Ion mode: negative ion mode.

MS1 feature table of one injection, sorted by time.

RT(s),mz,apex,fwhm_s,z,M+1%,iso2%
6,137.007,1.2e1,5,-,-,-
7,307.783,1.9e1,4,-,-,-
9,302.793,2.1e1,8,-,-,-
9,217.834,8.4e0,7,-,-,-
10,358.721,7.1e0,7,-,-,-
11,218.837,1.4e1,15,-,-,-
11,532.734,8.1e0,8,-,-,-
12,455.658,5.1e0,10,-,-,-
13,295.803,7.1e0,5,-,-,-
14,220.830,1.2e1,8,-,-,-
16,143.899,1.8e1,33,-,-,-
16,401.821,1.1e1,12,-,-,-
16,148.904,1.0e1,10,-,-,-
16,112.987,3.0e0,10,-,-,-
17,140.897,1.3e1,16,-,-,-
17,670.557,4.1e0,6,-,-,-
18,304.787,2.3e1,11,-,-,-
18,454.773,6.1e0,9,-,-,-
20,144.893,2.3e1,11,-,-,-
20,360.723,8.1e0,10,-,-,-
20,404.719,4.1e0,12,-,-,-
21,216.829,9.0e0,10,-,-,-
21,238.870,8.6e0,5,-,-,-
21,387.783,4.5e0,11,-,-,-
22,307.785,1.9e1,7,-,-,-
22,146.933,1.4e1,6,-,-,-
23,214.831,9.1e0,9,-,-,-
24,303.790,1.4e1,17,-,-,-
24,299.792,1.3e1,9,-,-,-
26,247.943,1.8e1,15,-,-,-
26,270.867,8.1e0,7,-,-,-
26,116.929,7.1e0,10,-,-,-
26,136.900,5.1e0,7,-,-,-
27,304.789,2.4e1,8,-,-,-
27,146.937,1.2e1,4,-,-,-
28,531.694,9.1e0,7,-,-,-
28,166.899,8.1e0,10,-,-,-
28,603.646,6.1e0,7,-,-,-
28,176.851,6.1e0,9,-,-,-
28,103.923,5.1e0,18,-,-,-
